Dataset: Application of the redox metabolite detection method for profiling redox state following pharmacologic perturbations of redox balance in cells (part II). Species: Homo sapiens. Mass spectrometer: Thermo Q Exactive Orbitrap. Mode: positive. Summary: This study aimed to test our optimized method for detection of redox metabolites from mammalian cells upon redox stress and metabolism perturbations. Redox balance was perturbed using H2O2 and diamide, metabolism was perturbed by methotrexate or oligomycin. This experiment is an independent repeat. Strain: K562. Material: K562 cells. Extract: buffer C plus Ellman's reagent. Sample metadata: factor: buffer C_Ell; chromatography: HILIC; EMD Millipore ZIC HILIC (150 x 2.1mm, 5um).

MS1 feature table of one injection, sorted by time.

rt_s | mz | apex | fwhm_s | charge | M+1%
1081 | 710.076 | 8.4e4 | 20 | - | -
1081 | 710.219 | 7.2e4 | 15 | - | -
1081 | 212.105 | 5.1e4 | 18 | - | -
1085 | 119.085 | 1.4e5 | 15 | - | -
1085 | 621.442 | 6.8e4 | 15 | - | -
1085 | 102.013 | 6.8e4 | 175 | - | -
1088 | 296.925 | 1.3e5 | 191 | - | -
1088 | 684.200 | 5.0e4 | 66 | - | -
1090 | 374.903 | 5.8e4 | 186 | - | -
1090 | 139.112 | 5.0e4 | 260 | - | -
1092 | 143.039 | 3.8e5 | 212 | - | -
1092 | 161.096 | 2.6e5 | 367 | - | -
1092 | 218.948 | 2.0e5 | 96 | - | -
1092 | 162.929 | 2.0e5 | 243 | - | -
1092 | 159.117 | 1.3e5 | 278 | - | -
1092 | 219.982 | 1.1e5 | 171 | - | -
1092 | 136.950 | 1.0e5 | 234 | - | -
1092 | 235.169 | 8.7e4 | 276 | - | -
1092 | 273.959 | 7.2e4 | 184 | - | -
1092 | 119.039 | 6.9e4 | 136 | - | -
1092 | 215.973 | 6.8e4 | 140 | - | -
1092 | 291.639 | 6.3e4 | 20 | - | -
1092 | 212.084 | 6.2e4 | 31 | - | -
1092 | 214.939 | 6.2e4 | 83 | - | -
1092 | 210.196 | 6.0e4 | 92 | - | -
1092 | 127.039 | 5.8e4 | 79 | - | -
1092 | 174.947 | 5.7e4 | 114 | - | -
1092 | 224.909 | 5.3e4 | 42 | - | -
1092 | 212.086 | 5.1e4 | 15 | - | -
1092 | 219.195 | 5.1e4 | 55 | - | -
1092 | 174.992 | 4.8e4 | 55 | - | -
1092 | 125.090 | 4.8e4 | 134 | - | -
1092 | 183.101 | 4.8e4 | 39 | - | -
1092 | 222.920 | 4.8e4 | 18 | - | -
1092 | 178.956 | 4.7e4 | 114 | - | -
1094 | 710.219 | 5.9e4 | 9 | - | -
1094 | 157.122 | 4.9e4 | 61 | - | -
1096 | 220.937 | 5.5e4 | 116 | - | -
1101 | 287.221 | 4.7e4 | 103 | - | -
1103 | 181.939 | 1.1e5 | 22 | - | -
1103 | 200.950 | 5.9e4 | 55 | - | -
1103 | 284.920 | 5.7e4 | 39 | - | -
1103 | 220.897 | 5.4e4 | 20 | - | -
1105 | 621.441 | 5.9e4 | 11 | - | -
1107 | 223.063 | 4.9e4 | 215 | - | -
1109 | 140.971 | 3.0e5 | 81 | - | -
1112 | 202.921 | 2.8e5 | 61 | - | -
1112 | 144.927 | 7.7e4 | 88 | - | -
1114 | 180.964 | 2.7e5 | 58 | - | -
1114 | 186.912 | 2.3e5 | 22 | - | -
1114 | 268.893 | 1.9e5 | 31 | - | -
1114 | 139.123 | 1.0e5 | 276 | - | -
1114 | 186.944 | 1.0e5 | 99 | - | -
1114 | 206.943 | 9.8e4 | 18 | - | -
1114 | 226.936 | 7.6e4 | 15 | - | -
1114 | 292.907 | 6.7e4 | 15 | - | -
1116 | 168.946 | 8.6e5 | 9 | - | -
1116 | 226.904 | 2.1e5 | 13 | - | -
1116 | 308.885 | 1.9e5 | 13 | - | -
1116 | 266.896 | 1.5e5 | 13 | - | -
1116 | 374.856 | 1.4e5 | 13 | - | -
1116 | 414.849 | 1.3e5 | 11 | - | -
1116 | 378.879 | 1.2e5 | 11 | - | -
1116 | 546.793 | 1.0e5 | 11 | - | -
1116 | 332.868 | 9.2e4 | 13 | - | -
1116 | 652.756 | 7.2e4 | 9 | - | -
1116 | 120.056 | 6.1e4 | 271 | - | -
1116 | 480.821 | 5.9e4 | 13 | - | -
1116 | 250.050 | 5.3e4 | 11 | - | -
1116 | 398.840 | 5.0e4 | 9 | - | -
1118 | 484.843 | 1.0e5 | 17 | - | -
1118 | 531.816 | 8.2e4 | 9 | - | -
1118 | 444.850 | 6.9e4 | 9 | - | -
1118 | 498.830 | 6.6e4 | 9 | - | -
1118 | 352.899 | 6.5e4 | 11 | - | -
1118 | 586.785 | 6.2e4 | 9 | - | -
1123 | 129.138 | 6.6e5 | 54 | 1 | 8
1123 | 217.104 | 5.9e4 | 11 | - | -
1125 | 256.058 | 1.2e5 | 15 | - | -
1125 | 89.107 | 9.4e4 | 37 | - | -
1125 | 250.188 | 6.9e4 | 271 | - | -
1129 | 128.947 | 9.8e5 | 17 | - | -
1129 | 166.975 | 3.6e5 | 36 | - | -
1129 | 484.895 | 1.7e5 | 50 | - | -
1129 | 296.051 | 1.7e5 | 17 | - | -
1129 | 418.871 | 1.3e5 | 11 | - | -
1129 | 425.287 | 1.1e5 | 11 | - | -
1129 | 948.763 | 7.6e4 | 9 | - | -
1131 | 319.903 | 3.5e5 | 23 | - | -
1131 | 128.914 | 3.2e5 | 13 | - | -
1131 | 610.863 | 3.2e5 | 21 | - | -
1131 | 286.928 | 1.7e5 | 54 | - | -
1133 | 128.992 | 4.5e5 | 17 | - | -
1133 | 128.963 | 2.9e5 | 11 | - | -
1133 | 739.813 | 2.8e5 | 15 | - | -
1133 | 404.886 | 2.6e5 | 19 | - | -
1133 | 990.756 | 2.4e5 | 21 | - | -
1133 | 572.820 | 2.1e5 | 15 | - | -
1133 | 582.272 | 2.0e5 | 56 | - | -
1133 | 102.974 | 2.0e5 | 21 | - | -
1133 | 822.739 | 1.8e5 | 19 | - | -
1133 | 261.120 | 1.5e5 | 43 | - | -
1133 | 549.867 | 1.5e5 | 13 | - | -
1133 | 542.320 | 1.4e5 | 19 | - | -
1133 | 235.012 | 1.3e5 | 15 | - | -
1133 | 128.754 | 1.1e5 | 17 | - | -
1133 | 615.311 | 1.1e5 | 21 | - | -
1133 | 128.927 | 1.1e5 | 9 | - | -
1135 | 499.827 | 8.9e5 | 21 | - | -
1135 | 645.810 | 6.1e5 | 17 | - | -
1135 | 234.905 | 5.7e5 | 23 | - | -
1135 | 667.792 | 5.3e5 | 19 | - | -
1135 | 274.894 | 4.7e5 | 23 | - | -
1135 | 234.927 | 4.2e5 | 11 | - | -
1135 | 274.935 | 3.4e5 | 26 | - | -
1135 | 128.943 | 2.4e5 | 19 | - | -
1135 | 678.767 | 2.1e5 | 9 | - | -
1135 | 700.765 | 2.0e5 | 11 | - | -
1135 | 317.915 | 1.2e5 | 19 | - | -
1135 | 70.753 | 1.2e5 | 21 | - | -
1138 | 826.738 | 1.1e6 | 19 | - | -
1138 | 539.846 | 1.1e6 | 21 | - | -
1138 | 212.935 | 9.8e5 | 19 | - | -
1138 | 413.872 | 9.2e5 | 17 | - | -
1138 | 665.819 | 9.2e5 | 19 | - | -
1138 | 581.837 | 9.1e5 | 19 | - | -
1138 | 718.801 | 9.1e5 | 19 | - | -
1138 | 497.855 | 9.0e5 | 21 | - | -
1138 | 601.846 | 8.9e5 | 15 | - | -
1138 | 528.855 | 8.8e5 | 19 | - | -
1138 | 603.819 | 8.7e5 | 17 | - | -
1138 | 634.819 | 8.0e5 | 17 | - | -
1138 | 413.859 | 7.4e5 | 17 | - | -
1138 | 550.837 | 7.3e5 | 19 | - | -
1138 | 928.756 | 7.0e5 | 21 | - | -
1138 | 656.801 | 6.9e5 | 15 | - | -
1138 | 643.837 | 6.7e5 | 21 | - | -
1138 | 477.845 | 6.5e5 | 19 | - | -
1138 | 696.818 | 6.3e5 | 19 | - | -
1138 | 780.801 | 6.3e5 | 17 | - | -
1138 | 687.800 | 6.1e5 | 21 | - | -
1138 | 605.791 | 6.0e5 | 21 | - | -
1138 | 398.884 | 5.7e5 | 21 | - | -
1138 | 685.827 | 5.7e5 | 19 | - | -
1138 | 813.774 | 5.6e5 | 17 | - | -
1138 | 455.864 | 5.5e5 | 19 | - | -
1138 | 749.800 | 5.5e5 | 23 | - | -
1138 | 800.810 | 5.3e5 | 19 | - | -
1138 | 583.809 | 5.3e5 | 21 | - | -
1138 | 727.819 | 5.1e5 | 19 | - | -
1138 | 709.782 | 5.1e5 | 17 | - | -
1138 | 625.785 | 4.9e5 | 21 | - | -
1138 | 954.683 | 4.8e5 | 19 | - | -
1138 | 358.917 | 4.7e5 | 23 | - | -
1138 | 875.774 | 4.3e5 | 21 | - | -
1138 | 559.855 | 4.3e5 | 21 | - | -
1138 | 751.773 | 4.2e5 | 17 | - | -
1138 | 517.864 | 4.1e5 | 17 | - | -
1138 | 674.836 | 3.9e5 | 19 | - | -
1138 | 932.702 | 3.6e5 | 17 | - | -
1138 | 590.855 | 3.3e5 | 21 | - | -
1138 | 694.846 | 3.2e5 | 21 | - | -
1138 | 444.873 | 3.1e5 | 13 | - | -
1138 | 824.764 | 3.0e5 | 17 | - | -
1138 | 795.736 | 2.8e5 | 9 | - | -
1138 | 853.791 | 2.7e5 | 15 | - | -
1138 | 447.347 | 2.2e5 | 21 | - | -
1138 | 773.754 | 2.0e5 | 15 | - | -
1138 | 475.873 | 1.9e5 | 21 | - | -
1138 | 876.275 | 1.9e5 | 11 | - | -
1138 | 778.827 | 1.8e5 | 17 | - | -
1138 | 320.903 | 1.6e5 | 26 | - | -
1138 | 425.365 | 1.6e5 | 17 | - | -
1138 | 602.347 | 1.6e5 | 11 | - | -
1138 | 834.285 | 1.5e5 | 9 | - | -
1138 | 677.311 | 1.5e5 | 17 | - | -
1138 | 307.895 | 1.5e5 | 16 | - | -
1138 | 666.320 | 1.5e5 | 17 | - | -
1138 | 84.963 | 1.2e5 | 26 | - | -
1138 | 75.200 | 1.1e5 | 13 | - | -
1138 | 298.921 | 1.0e5 | 13 | - | -
1138 | 77.642 | 1.0e5 | 17 | - | -
1138 | 72.757 | 8.2e4 | 15 | - | -
1138 | 312.907 | 8.0e4 | 30 | - | -
1138 | 77.641 | 7.9e4 | 17 | - | -
1140 | 212.032 | 1.0e6 | 36 | - | -
1140 | 466.855 | 9.6e5 | 19 | - | -
1140 | 519.838 | 9.5e5 | 17 | - | -
1140 | 906.774 | 9.4e5 | 21 | 1 | 13
1140 | 623.827 | 8.9e5 | 19 | - | -
1140 | 844.773 | 8.4e5 | 21 | - | -
1140 | 707.810 | 8.1e5 | 17 | - | -
1140 | 561.828 | 7.9e5 | 21 | - | -
1140 | 612.837 | 7.7e5 | 21 | - | -
1140 | 360.877 | 6.7e5 | 21 | - | -
1140 | 884.792 | 6.0e5 | 17 | - | -
1140 | 769.809 | 5.9e5 | 17 | - | -
1140 | 791.792 | 5.8e5 | 17 | - | -
1140 | 234.908 | 5.2e5 | 23 | - | -
1140 | 833.783 | 5.0e5 | 19 | - | -
